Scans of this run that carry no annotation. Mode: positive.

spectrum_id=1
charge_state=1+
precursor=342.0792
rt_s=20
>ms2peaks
342.079/4
333.079/2
328.072/3
319.063/23
312.054/2
302.057/7
301.053/100
299.999/2
297.051/2
296.047/37
292.052/2
279.040/4
278.037/76
260.026/7
253.999/2
148.010/2
140.034/3
109.101/3

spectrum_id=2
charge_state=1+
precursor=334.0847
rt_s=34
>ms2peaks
334.084/6
312.072/3
311.069/24
294.062/10
293.058/100
292.066/2
289.054/6
288.053/85
271.044/6
270.042/75
257.081/3
252.031/7
224.037/2
211.060/4
176.984/5
165.055/4
158.974/10
123.044/2

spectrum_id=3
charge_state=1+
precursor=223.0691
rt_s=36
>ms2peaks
223.071/68
206.067/100
205.085/16
200.972/7
181.086/8
163.087/5
159.969/8
149.060/11
149.023/34
141.959/5
135.044/5
123.117/6
122.055/58
120.081/5
113.964/6
85.065/5
82.023/19
58.065/5

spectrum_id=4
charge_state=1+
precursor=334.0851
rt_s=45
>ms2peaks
334.085/7
312.074/2
311.069/30
294.063/9
293.058/100
289.056/6
288.053/85
271.045/6
270.042/74
257.081/2
252.031/7
224.037/3
211.060/2
176.985/6
165.055/3
158.974/12
123.044/2
95.049/1

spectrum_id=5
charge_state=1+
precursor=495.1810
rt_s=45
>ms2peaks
477.069/3
459.061/3
303.038/8
285.029/22
273.035/3
267.118/27
267.017/17
259.049/2
251.053/10
241.038/6
237.107/34
227.023/15
221.033/2
209.012/15
206.083/4
205.081/100
203.023/3
175.071/3

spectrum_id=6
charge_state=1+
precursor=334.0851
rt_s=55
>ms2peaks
334.085/6
312.074/2
311.069/30
294.063/8
293.059/100
289.056/5
288.053/73
285.029/1
271.045/5
270.043/65
257.081/1
252.031/7
224.038/2
211.060/4
176.985/4
165.055/4
158.974/9
100.076/2

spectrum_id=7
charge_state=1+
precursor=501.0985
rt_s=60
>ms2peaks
274.038/6
273.035/100
255.024/14
251.053/3
233.042/2
229.045/3
211.060/2
211.034/7
165.055/3
62.982/11

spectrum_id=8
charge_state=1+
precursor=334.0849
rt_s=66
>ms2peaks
334.085/5
312.073/2
311.069/24
294.062/8
293.058/100
289.056/5
288.053/77
271.045/5
270.042/70
252.031/7
224.037/2
176.985/5
158.974/8
100.076/2

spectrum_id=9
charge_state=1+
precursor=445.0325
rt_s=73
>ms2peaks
360.076/14
339.042/18
315.042/33
314.035/16
297.032/63
296.024/37
273.032/38
272.024/22
267.990/13
242.011/18
224.001/100
222.993/18
205.990/19
194.961/16
181.990/12
151.979/11
134.060/42
110.060/16

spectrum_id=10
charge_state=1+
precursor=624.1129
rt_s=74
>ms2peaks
429.060/2
359.092/7
342.081/2
341.080/24
317.082/3
304.117/2
299.070/6
270.028/2
253.317/2
252.018/7
249.056/2
244.050/8
227.042/6
226.039/100
208.028/40
190.018/3
184.029/2
56.965/5

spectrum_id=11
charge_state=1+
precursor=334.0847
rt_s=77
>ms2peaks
334.085/5
312.072/2
311.069/25
294.063/9
294.011/2
293.058/100
289.056/6
289.003/2
288.053/78
271.045/5
270.990/19
270.042/75
268.994/3
252.978/2
252.031/7
224.036/2
176.985/5
158.974/9

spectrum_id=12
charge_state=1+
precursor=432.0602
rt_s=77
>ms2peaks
432.060/4
388.071/5
387.123/3
369.038/5
346.060/3
290.091/4
278.034/5
274.033/2
273.028/44
272.081/16
271.206/3
256.021/6
255.018/100
254.070/3
237.007/8
229.039/9
226.039/4
211.028/7

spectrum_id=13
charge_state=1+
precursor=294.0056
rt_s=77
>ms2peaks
294.007/6
289.001/9
288.054/11
276.095/9
275.092/32
271.993/8
270.990/100
270.043/8
269.993/7
258.084/28
257.081/99
252.979/11
239.070/7
229.086/23
213.091/6
201.091/8
139.073/8
136.062/23

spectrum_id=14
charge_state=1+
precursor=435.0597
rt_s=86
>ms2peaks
435.060/21
390.121/1
371.035/7
278.033/4
275.081/2
274.031/3
273.028/43
272.081/1
270.990/4
257.070/3
256.021/9
255.018/100
237.007/8
236.090/1
229.038/10
226.038/2
211.028/7
56.965/1

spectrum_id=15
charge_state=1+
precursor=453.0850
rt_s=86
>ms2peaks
453.084/22
436.076/3
435.074/18
434.127/4
417.064/5
294.005/3
289.001/9
288.053/9
273.045/7
272.992/2
271.993/8
270.990/100
270.043/8
255.019/5
252.980/8
221.042/6
119.086/2
79.054/2

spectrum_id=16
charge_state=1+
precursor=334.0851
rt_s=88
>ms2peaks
334.085/5
312.073/2
311.069/24
299.035/6
294.063/8
294.010/5
293.058/100
289.056/7
289.002/3
288.053/86
287.034/6
271.044/6
270.990/39
270.042/80
252.979/3
252.031/9
176.985/6
158.974/9

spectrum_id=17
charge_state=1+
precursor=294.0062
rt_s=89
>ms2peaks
294.006/6
289.001/7
288.053/10
276.095/6
275.092/22
271.994/6
270.990/100
270.043/8
258.084/19
257.081/69
252.979/10
239.070/5
230.090/4
229.086/16
213.091/4
209.019/8
201.091/6
139.073/4

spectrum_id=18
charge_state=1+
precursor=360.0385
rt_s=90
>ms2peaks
360.038/100
272.082/2
258.092/2
257.090/7
216.123/2
116.107/2
81.070/2

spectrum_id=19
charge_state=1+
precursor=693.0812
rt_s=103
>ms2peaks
538.816/2
363.383/2
360.041/9
359.035/92
358.040/23
357.038/100
340.041/2
260.795/2
257.090/3
134.983/2

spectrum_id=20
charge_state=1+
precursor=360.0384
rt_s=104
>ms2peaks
360.038/100
257.090/8
216.124/3
116.107/4

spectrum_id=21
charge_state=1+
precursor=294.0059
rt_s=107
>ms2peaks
294.006/6
289.001/9
288.053/6
276.095/4
275.091/15
271.993/6
270.990/100
270.043/5
258.084/11
257.081/45
252.979/5
240.980/3
239.070/3
229.086/11
201.091/4
158.974/3
127.073/4
125.023/7

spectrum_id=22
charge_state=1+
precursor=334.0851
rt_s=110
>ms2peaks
334.085/6
312.074/2
311.069/24
299.034/4
294.062/8
294.008/5
293.058/100
289.056/5
289.002/3
288.053/75
287.034/5
271.043/4
270.990/42
270.042/68
252.979/2
252.031/6
176.985/4
158.974/9

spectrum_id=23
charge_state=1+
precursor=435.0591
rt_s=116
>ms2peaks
435.059/16
391.070/1
278.034/4
274.032/3
273.028/42
270.991/3
268.994/2
256.021/7
255.018/100
237.006/10
229.038/2
181.050/1

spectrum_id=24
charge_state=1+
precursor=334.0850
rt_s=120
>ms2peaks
334.085/5
311.069/20
294.062/8
294.007/13
293.058/84
289.055/5
289.001/8
288.053/65
271.046/4
270.990/100
270.042/59
268.994/2
252.979/5
252.031/6
223.006/2
176.985/4
158.974/9
125.023/3

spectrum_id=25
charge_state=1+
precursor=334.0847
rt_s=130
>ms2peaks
334.085/7
312.074/2
311.069/24
294.064/9
293.058/100
292.027/2
289.056/5
288.053/76
271.045/5
270.990/9
270.042/68
264.031/1
252.031/7
224.037/2
224.008/9
223.005/42
176.985/5
158.974/9

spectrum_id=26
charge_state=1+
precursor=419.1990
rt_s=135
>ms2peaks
419.202/10
250.110/6
249.107/100
237.107/14
221.042/2
206.084/3
205.081/49
193.081/3
173.055/1
161.055/7
149.024/1

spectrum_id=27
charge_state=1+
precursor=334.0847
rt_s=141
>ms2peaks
334.085/8
312.074/2
311.069/25
294.064/8
293.058/100
289.057/6
288.053/76
271.046/5
270.991/5
270.042/72
257.082/1
252.031/6
224.037/2
223.005/4
176.985/5
165.088/2
158.974/9
153.088/1

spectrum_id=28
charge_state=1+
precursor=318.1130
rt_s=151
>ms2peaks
295.096/10
290.091/29
277.070/2
275.053/2
273.086/6
272.081/100
255.054/2
254.070/11
236.058/4
229.075/3
211.064/2
151.073/2
139.073/2
124.120/2
103.094/4
102.091/10
95.049/3
86.096/3

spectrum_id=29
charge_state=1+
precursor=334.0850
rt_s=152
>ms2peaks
334.087/10
317.139/2
312.076/2
311.069/26
294.061/6
294.037/2
293.058/100
289.056/5
288.053/72
271.048/5
270.042/66
252.031/7
197.045/3
176.985/4
158.974/10
153.088/2
151.073/2
121.065/2

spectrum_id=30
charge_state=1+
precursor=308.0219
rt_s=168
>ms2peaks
308.022/9
303.016/7
290.102/2
286.086/6
286.009/8
285.006/100
272.092/2
266.994/5
254.995/4
244.097/2
226.086/2
218.081/3
176.071/21
172.076/3
139.039/4
133.050/2
130.065/15
73.029/2

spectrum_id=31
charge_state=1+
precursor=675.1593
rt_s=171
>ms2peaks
470.499/2
464.093/7
463.092/61
419.101/3
359.093/2
292.049/7
288.048/2
287.044/43
270.037/3
269.034/100
257.040/16
251.023/8
228.831/2
188.001/2
158.910/2

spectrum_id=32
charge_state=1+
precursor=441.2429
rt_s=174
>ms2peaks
409.217/5
398.207/3
345.164/18
269.034/5
239.125/3
227.125/21
196.101/3
195.099/100
190.063/12
183.099/41
181.084/9
177.089/3
165.088/68
164.082/11
163.073/4
153.088/46
151.073/30
139.073/4

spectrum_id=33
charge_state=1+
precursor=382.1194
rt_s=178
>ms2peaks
341.136/2
193.064/10
192.060/100
191.067/12
190.063/81
175.033/1
173.037/1
154.086/1
135.998/5
134.000/5
132.986/2
130.990/1
118.971/1
116.974/1
98.024/3
86.096/1
84.081/1
57.070/2

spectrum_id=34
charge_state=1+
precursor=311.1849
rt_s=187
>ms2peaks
311.183/54
294.179/2
293.212/4
293.176/17
270.066/3
191.107/6
163.112/5
147.117/6
145.101/10
130.058/4
129.055/100
111.044/12
105.070/7
103.075/13
85.065/18
83.049/3
81.034/3
73.065/3

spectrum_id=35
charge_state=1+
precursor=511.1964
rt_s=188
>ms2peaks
494.188/1
444.129/1
288.076/3
278.147/4
277.143/45
272.079/3
271.068/3
270.065/15
259.134/4
252.055/1
236.064/7
235.060/100
196.097/1
153.089/2
151.073/1
147.117/1
114.103/3
84.081/1

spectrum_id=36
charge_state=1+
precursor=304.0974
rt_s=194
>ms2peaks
287.055/3
281.081/8
277.079/1
276.076/25
263.070/2
261.074/1
260.090/5
259.068/5
258.065/100
245.044/1
243.065/2
240.054/16
222.043/3
219.065/2
215.057/1
197.049/2
113.060/11

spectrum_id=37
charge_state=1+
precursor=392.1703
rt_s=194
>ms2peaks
392.174/100
374.160/54
333.168/14
332.113/34
245.081/12
233.117/40
217.122/21
202.035/13
189.128/18
186.040/30
158.045/11
149.023/49
147.117/9
133.101/11
116.034/69
111.044/8
88.039/43
60.045/12

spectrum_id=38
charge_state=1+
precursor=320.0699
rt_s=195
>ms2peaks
320.070/10
302.139/9
301.144/5
301.070/5
297.053/19
280.046/9
279.043/100
275.040/5
274.037/61
259.060/16
257.029/5
256.027/65
238.015/6
179.107/5
158.974/6
151.039/10
138.019/8
120.058/4

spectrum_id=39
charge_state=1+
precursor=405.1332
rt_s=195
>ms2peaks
387.158/3
363.113/17
362.184/4
362.105/20
361.212/13
349.097/26
348.089/14
281.081/8
276.076/20
264.165/4
259.068/5
258.089/4
258.065/100
240.054/16
222.043/3
215.059/4
197.048/3
151.039/7

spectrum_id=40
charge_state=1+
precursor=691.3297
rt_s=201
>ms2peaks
420.098/14
394.192/12
393.188/100
378.051/8
361.162/4
357.129/3
353.100/2
334.172/7
333.167/62
322.134/11
321.167/8
321.131/99
320.149/3
311.185/13
293.175/3
258.066/1
111.044/12
69.959/4

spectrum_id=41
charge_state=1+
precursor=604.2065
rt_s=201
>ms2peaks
422.118/4
421.110/40
420.098/100
403.104/1
379.053/15
378.051/68
377.042/4
360.040/4
350.068/6
345.016/3
336.041/3
336.003/2
278.983/1
273.030/5
235.096/1
230.982/2
212.973/2
184.097/15

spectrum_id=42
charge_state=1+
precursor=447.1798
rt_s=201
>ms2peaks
447.182/12
425.168/5
424.164/40
407.157/13
406.154/100
406.087/3
405.133/10
388.142/1
364.033/2
281.081/5
277.079/1
276.075/18
263.070/1
259.065/5
258.065/77
240.054/11
222.042/3
139.073/4

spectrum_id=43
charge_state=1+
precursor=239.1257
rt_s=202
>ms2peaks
239.125/37
199.116/6
198.113/100
181.086/6
180.102/3
171.102/1
164.107/2
163.074/2
156.102/1
153.091/10
142.050/4
139.075/2
139.039/3
125.060/3
125.023/4
115.039/2
111.080/1

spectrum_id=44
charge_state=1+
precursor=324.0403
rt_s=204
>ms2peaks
324.040/4
301.024/18
283.016/4
281.994/9
258.978/17
241.970/6
240.967/100
239.958/5
230.982/10
226.951/30
214.988/5
212.972/20
202.107/4
196.977/6
123.117/5
102.091/4
81.070/4
62.060/6

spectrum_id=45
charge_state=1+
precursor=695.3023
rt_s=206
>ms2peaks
360.150/12
359.146/100
349.184/1
348.180/14
330.170/3
303.159/1
288.123/2
142.050/1
95.049/1
72.044/1

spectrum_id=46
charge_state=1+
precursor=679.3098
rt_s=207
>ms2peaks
360.150/11
359.147/100
344.155/2
343.152/16

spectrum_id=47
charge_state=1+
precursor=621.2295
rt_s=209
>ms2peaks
344.155/9
343.151/100
343.042/3
302.071/3
301.068/37
299.053/2
283.058/7
258.082/1
257.078/17

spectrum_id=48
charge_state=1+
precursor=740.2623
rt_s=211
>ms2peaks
608.290/2
607.288/4
558.174/21
557.171/100
556.163/15
539.160/4
421.220/4
421.101/11
420.098/83
418.104/9
379.054/6
378.051/45
377.042/4
376.055/5
360.040/2
345.017/2
191.071/2
95.049/3

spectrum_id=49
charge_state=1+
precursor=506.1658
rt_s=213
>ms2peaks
341.171/3
323.160/6
313.176/4
305.065/3
296.168/9
295.165/41
273.076/3
268.174/8
267.170/41
261.076/5
185.100/6
184.097/100
168.102/12
167.070/5
151.073/4
139.075/7
125.060/4
84.081/5

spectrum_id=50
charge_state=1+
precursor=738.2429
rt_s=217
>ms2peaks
421.100/14
420.178/10
420.098/100
419.176/39
379.053/5
378.051/47
377.043/4
363.111/2
362.105/5
360.040/2
345.017/2
336.040/1
336.003/1

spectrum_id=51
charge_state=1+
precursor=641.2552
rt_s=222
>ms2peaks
342.139/10
341.136/100
336.151/2
335.149/10
323.110/7
321.182/3
320.157/1
319.154/2
258.170/1
216.122/2
181.049/1
177.052/1
158.025/4
154.086/2
136.075/1
123.117/1
95.049/1
84.081/1

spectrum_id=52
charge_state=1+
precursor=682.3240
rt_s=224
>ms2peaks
521.695/5
521.194/3
515.197/4
514.702/6
514.200/7
513.698/3
349.184/7
348.180/65
347.119/3
336.152/11
335.149/100
330.170/22
317.138/9
205.050/4
201.091/5
182.045/10
133.101/4
95.049/9

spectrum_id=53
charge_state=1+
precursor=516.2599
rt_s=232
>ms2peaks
516.260/5
320.157/11
319.154/100
301.143/14
264.099/3
229.098/4
220.095/4
207.066/3
181.050/5
165.091/3
161.096/3
155.034/3
153.018/4
151.073/3
133.101/4
107.086/7
81.070/4
79.054/4

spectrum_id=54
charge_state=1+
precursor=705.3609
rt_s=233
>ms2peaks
388.217/12
388.139/4
387.214/100
386.176/4
385.172/3
342.139/4
341.136/37
248.170/2
247.167/29

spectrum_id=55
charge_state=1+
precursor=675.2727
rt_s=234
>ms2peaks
358.138/1
357.134/12
342.139/11
341.136/100

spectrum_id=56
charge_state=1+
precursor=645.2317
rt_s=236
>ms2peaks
449.132/12
448.129/100
447.137/1
419.090/2
393.069/9
392.067/93
391.064/1
374.056/4
363.027/1
350.055/2
345.017/6
337.007/1
336.004/15
334.996/2
280.050/1
278.983/2

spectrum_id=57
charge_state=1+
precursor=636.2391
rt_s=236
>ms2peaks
636.239/100
579.169/1
472.132/2
458.147/11
457.145/62
456.151/5
442.085/6
440.137/3
439.134/14
438.138/1
415.134/2
410.093/1
401.082/2
362.071/2
278.050/13
180.102/5
138.091/2
124.039/3

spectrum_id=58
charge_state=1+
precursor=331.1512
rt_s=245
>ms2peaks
331.150/74
313.141/4
309.074/2
291.105/6
291.063/9
290.102/56
288.165/11
287.162/100
286.058/6
270.155/4
269.151/39
268.047/6
234.040/13
182.045/9
154.050/1
144.045/2
140.036/2
112.041/1

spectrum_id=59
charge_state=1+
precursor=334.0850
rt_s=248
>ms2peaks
334.085/12
317.138/14
311.069/18
299.128/8
294.061/10
293.058/100
289.056/5
288.053/64
271.045/5
270.043/65
252.031/7
205.050/3
176.985/3
161.096/3
158.974/8
129.055/10
95.049/3
81.070/4

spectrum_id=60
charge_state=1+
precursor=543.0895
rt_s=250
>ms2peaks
543.093/16
525.083/2
515.097/2
499.102/2
497.088/4
469.094/1
453.099/1
326.038/9
325.034/100
310.011/4
280.033/1
279.029/14
273.076/1
251.034/5
235.061/1
177.089/1

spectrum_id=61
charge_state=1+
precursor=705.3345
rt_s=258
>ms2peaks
419.176/2
386.166/3
385.164/17
344.166/11
343.163/100
342.139/2
341.136/2
304.163/1
303.159/9
235.096/1
191.070/1
95.049/4

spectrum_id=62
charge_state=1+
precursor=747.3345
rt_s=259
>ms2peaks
419.176/4
386.166/13
385.162/100
304.162/8
303.159/61
285.148/4
275.164/1
271.133/3
235.097/9
219.102/1
191.107/8
191.070/10
173.096/1
165.055/3
155.034/2
107.086/2
95.049/33
67.054/3

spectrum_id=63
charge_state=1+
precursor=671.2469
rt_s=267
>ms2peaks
354.167/2
354.103/11
353.099/100
352.152/5
342.139/8
341.136/73
243.058/6
242.055/88
241.047/15
158.025/1

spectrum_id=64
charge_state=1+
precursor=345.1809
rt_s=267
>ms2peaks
345.179/100
327.196/8
317.185/6
300.156/19
299.175/51
282.149/6
254.154/19
232.097/5
229.159/5
201.164/10
187.148/14
159.117/5
156.102/4
147.117/8
145.101/10
138.128/6
120.081/82
109.101/6

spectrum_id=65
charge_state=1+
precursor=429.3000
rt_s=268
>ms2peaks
412.288/33
412.212/26
411.289/100
393.279/66
368.185/27
287.201/67
281.226/28
269.190/53
259.060/31
251.179/57
243.174/43
169.101/29
159.117/29
147.117/28
145.101/25
113.060/45
95.086/32
85.065/83

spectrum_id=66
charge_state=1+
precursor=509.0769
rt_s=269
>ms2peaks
509.077/100
491.130/10
463.135/10
454.017/8
453.014/66
452.007/5
414.003/3
409.996/3
396.999/7
383.009/5
349.000/4
347.992/12
330.990/3
315.033/3
273.075/3
177.999/7
138.019/7
133.101/3

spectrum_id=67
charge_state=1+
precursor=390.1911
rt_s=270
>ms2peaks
390.189/100
373.183/6
372.180/40
362.196/7
348.181/6
344.186/11
330.170/14
312.159/6
249.173/27
248.170/21
247.167/16
207.099/7
182.045/99
177.089/12
149.023/12
133.101/7
107.086/7
87.044/10

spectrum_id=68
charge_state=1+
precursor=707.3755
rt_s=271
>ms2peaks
510.081/1
388.218/14
387.214/100
343.151/4
248.170/3
247.167/35
163.037/1

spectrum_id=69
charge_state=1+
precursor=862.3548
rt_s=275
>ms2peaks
665.250/3
622.193/2
489.156/2
449.132/15
448.129/100
446.133/1
422.174/1
419.090/2
393.069/10
392.066/89
391.059/2
374.056/3
350.056/2
345.016/5
336.004/12
334.996/2
309.090/1
278.982/1

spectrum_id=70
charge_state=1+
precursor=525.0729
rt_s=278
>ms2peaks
525.072/100
470.012/7
469.009/60
468.000/5
445.008/2
441.014/2
429.998/3
426.997/3
425.991/3
412.994/7
404.018/2
399.004/4
364.994/4
363.987/12
347.992/3
346.984/4
345.975/1
282.076/2

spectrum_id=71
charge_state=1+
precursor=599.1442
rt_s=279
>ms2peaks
599.146/100
580.153/14
556.158/16
555.155/79
511.165/45
510.157/31
482.126/31
468.157/16
452.153/13
445.069/14
430.094/22
391.071/24
377.068/26
362.032/13
359.056/15
315.068/24
288.056/17
270.043/15

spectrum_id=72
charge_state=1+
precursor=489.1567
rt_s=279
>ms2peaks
449.132/12
448.129/75
419.090/2
393.069/13
392.066/100
391.058/3
374.056/5
363.027/2
350.056/4
345.016/10
337.007/2
336.004/20
334.996/4
311.162/3
293.993/2
280.050/2
278.982/3
180.102/2

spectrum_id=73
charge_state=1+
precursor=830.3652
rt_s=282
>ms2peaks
615.248/10
597.238/7
504.163/9
503.160/49
486.152/10
485.149/55
470.126/9
461.150/7
449.132/16
448.129/100
443.102/25
425.128/6
417.085/11
416.078/14
393.069/11
392.066/89
361.024/6
336.004/12

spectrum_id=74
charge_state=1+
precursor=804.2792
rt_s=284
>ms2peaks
487.304/2
485.288/4
454.219/4
449.132/15
448.129/100
446.132/3
439.234/3
419.177/3
419.125/3
393.069/11
392.066/87
391.082/2
390.070/3
374.056/3
345.173/2
345.017/5
341.135/3
336.004/12

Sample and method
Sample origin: Alternaria
Acquired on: Q Exactive
Sample: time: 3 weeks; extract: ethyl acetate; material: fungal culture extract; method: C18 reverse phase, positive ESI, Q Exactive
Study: Chemical and Genetic Fungal Diversity
Tags: LCMS, ALTERNARIA
MassIVE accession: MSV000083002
